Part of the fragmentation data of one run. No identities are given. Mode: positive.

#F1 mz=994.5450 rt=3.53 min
{[145.1325, 3], [317.1127, 2], [369.1306, 3], [383.1522, 2], [576.1972, 3], [605.1423, 2], [615.1959, 2], [622.0144, 2], [644.0067, 18], [645.0109, 5], [645.1336, 2], [658.7792, 2], [665.1467, 3], [669.5577, 2], [734.4186, 3], [768.3793, 100], [769.3766, 27], [770.3861, 11], [771.3955, 3], [927.3207, 2], [991.3980, 3], [994.5419, 55]}

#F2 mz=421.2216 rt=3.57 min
{[84.0789, 3], [86.0940, 8], [110.0674, 3], [120.0813, 8], [124.0735, 4], [165.0957, 3], [166.1216, 6], [180.1008, 16], [187.0779, 3], [189.0726, 3], [205.1016, 4], [209.0874, 3], [222.1167, 3], [230.1357, 3], [236.1293, 3], [261.1204, 3], [269.0762, 4], [272.1195, 3], [285.1228, 4], [294.1492, 3], [303.1686, 3], [318.1382, 4], [343.0526, 3], [343.0835, 3], [348.1593, 3], [358.1648, 4], [378.0983, 3], [380.1364, 4], [393.2101, 3], [394.1881, 3], [418.2143, 11], [418.7119, 14], [419.1369, 4], [419.1600, 6], [419.2134, 6], [421.2213, 100]}

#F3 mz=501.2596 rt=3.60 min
{[86.0975, 11], [89.0579, 7], [120.0795, 8], [133.0862, 4], [136.0757, 9], [166.0854, 5], [171.1073, 8], [180.1003, 6], [195.9655, 4], [199.0928, 5], [215.1357, 15], [216.1372, 6], [229.1148, 5], [229.1559, 10], [231.1702, 7], [256.1651, 6], [270.1805, 8], [329.1510, 6], [331.1491, 4], [338.1357, 5], [342.1294, 4], [344.1225, 4], [347.1257, 6], [372.1374, 5], [381.1323, 5], [417.1079, 4], [481.1573, 4], [485.2018, 4], [498.1700, 5], [498.2503, 7], [498.7425, 6], [499.2062, 6], [499.2614, 11], [499.3010, 5], [499.7579, 10], [501.2565, 100]}

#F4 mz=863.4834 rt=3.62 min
{[137.0577, 2], [213.1259, 2], [402.1575, 2], [570.7570, 2], [630.1373, 2], [645.2309, 2], [797.1520, 2], [842.3582, 2], [860.9114, 2], [861.2418, 2], [861.3990, 4], [863.4819, 100]}

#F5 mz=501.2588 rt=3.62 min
{[84.0772, 9], [86.0969, 7], [89.0577, 8], [120.0790, 9], [133.0840, 5], [143.0826, 4], [159.0864, 4], [201.1204, 7], [205.0449, 7], [212.0387, 5], [215.1391, 6], [221.0783, 6], [284.1985, 5], [285.1296, 4], [300.9159, 5], [301.1270, 7], [308.0781, 5], [317.1708, 4], [328.0912, 4], [328.2251, 5], [329.1818, 6], [332.6675, 4], [357.1665, 6], [359.1217, 5], [373.1476, 5], [376.1518, 6], [383.1403, 4], [442.1656, 7], [468.1865, 5], [469.1460, 5], [485.1289, 6], [498.2169, 11], [498.7505, 10], [499.1953, 11], [499.2578, 11], [501.2601, 100]}

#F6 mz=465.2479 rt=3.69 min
{[120.0786, 5], [121.0628, 4], [133.0826, 7], [144.0757, 4], [156.0756, 7], [166.0882, 4], [173.1289, 4], [180.1002, 6], [204.0680, 4], [217.0833, 4], [238.0675, 4], [255.0936, 4], [257.1867, 4], [286.1065, 4], [289.0822, 4], [313.0025, 4], [313.1511, 5], [321.1205, 4], [325.0812, 6], [344.1668, 5], [359.1525, 4], [370.3994, 4], [371.1660, 4], [373.0872, 4], [382.1075, 4], [391.0872, 5], [393.2076, 6], [405.1124, 4], [444.3017, 4], [462.2391, 12], [462.3101, 4], [462.7410, 6], [463.1523, 5], [463.1992, 6], [463.2549, 6], [465.2496, 100]}

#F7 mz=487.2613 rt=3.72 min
{[124.0733, 2], [173.1253, 2], [185.1229, 1], [226.0695, 1], [239.1760, 1], [261.0863, 1], [323.1324, 2], [325.0677, 2], [325.1471, 3], [337.1421, 2], [341.1402, 8], [342.1473, 2], [343.1577, 5], [359.1176, 1], [359.1511, 5], [361.1668, 3], [366.1658, 2], [377.1584, 3], [387.1502, 5], [388.1534, 2], [393.2100, 2], [395.2178, 2], [405.1576, 15], [406.1586, 4], [421.1504, 1], [423.1688, 16], [424.1697, 2], [437.2360, 3], [441.1779, 14], [484.2549, 14], [484.3019, 4], [484.7558, 8], [485.2120, 2], [485.2528, 4], [485.3113, 2], [487.2618, 100]}

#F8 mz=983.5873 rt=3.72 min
{[303.1946, 1], [338.2256, 1], [343.1875, 100], [344.1906, 19], [345.1943, 3], [361.1981, 48], [362.2003, 10], [384.2152, 1], [663.3942, 4], [664.3973, 2]}

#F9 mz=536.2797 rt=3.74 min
{[84.0773, 6], [104.0509, 12], [117.0550, 7], [120.0799, 45], [132.0842, 6], [180.1054, 8], [206.0990, 19], [229.1191, 6], [229.1514, 8], [230.1522, 9], [233.1588, 9], [235.1060, 8], [251.1213, 100], [252.1219, 19], [254.1313, 7], [279.1143, 38], [280.1208, 8], [285.1855, 7], [326.1245, 7], [348.1918, 7], [350.1875, 6], [359.1508, 6], [365.1535, 8], [419.1941, 6], [421.2388, 10], [442.2008, 6], [446.2571, 35], [447.2645, 12], [451.2180, 7], [459.1906, 7], [469.2167, 6], [517.1594, 7], [533.2410, 9], [534.2382, 8], [534.2811, 7], [534.3105, 7]}

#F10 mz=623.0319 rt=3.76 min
{[289.9443, 5], [291.9388, 4], [331.9529, 5], [351.9591, 8], [353.9519, 4], [393.9711, 17], [413.9745, 9], [415.9742, 11], [455.9900, 14], [457.9858, 6], [475.9952, 12], [477.9868, 30], [540.0043, 97], [541.0093, 10], [558.0179, 29], [559.0150, 4], [602.0302, 4], [623.0320, 100]}

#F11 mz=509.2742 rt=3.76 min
{[120.0764, 1], [123.0405, 1], [166.0844, 1], [177.1061, 1], [193.0725, 1], [215.1370, 1], [228.1368, 2], [229.1547, 1], [244.1288, 1], [263.1349, 1], [279.1691, 1], [288.0906, 1], [297.1263, 1], [344.1858, 1], [348.1786, 1], [364.2106, 1], [374.1358, 1], [375.6642, 1], [382.0838, 1], [393.2056, 1], [401.0929, 1], [437.2301, 2], [453.2136, 1], [453.3264, 1], [458.2475, 1], [467.1303, 1], [481.2550, 1], [493.2578, 1], [505.2774, 1], [506.1384, 1], [506.1770, 1], [506.2655, 13], [506.7714, 4], [507.1809, 2], [507.2774, 2], [509.2761, 100]}

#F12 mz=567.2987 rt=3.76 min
{[89.0596, 5], [116.0678, 4], [133.0827, 17], [137.0587, 4], [156.0706, 3], [177.1071, 5], [180.0992, 4], [201.1210, 3], [227.1406, 3], [228.1304, 4], [229.1545, 4], [239.1458, 3], [243.1198, 7], [247.1105, 3], [277.1623, 3], [303.1762, 3], [305.1599, 4], [309.1422, 3], [339.1543, 4], [343.0856, 4], [381.1429, 3], [391.1253, 3], [421.1975, 3], [445.1594, 4], [457.1158, 3], [481.2559, 3], [521.1720, 4], [528.1418, 3], [546.1956, 3], [546.2881, 5], [564.2095, 7], [564.2953, 22], [564.7828, 6], [565.1792, 8], [565.2904, 9], [567.2991, 100]}

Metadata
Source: Homo sapiens
Mass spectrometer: maXis
Preparation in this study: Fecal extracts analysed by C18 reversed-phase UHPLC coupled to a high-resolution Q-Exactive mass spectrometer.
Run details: clinical group: ulcerative colitis; material: feces
Study: IBD Severity Part 2 Human Samples
Tags: Human, IBD, Fecal, Serum
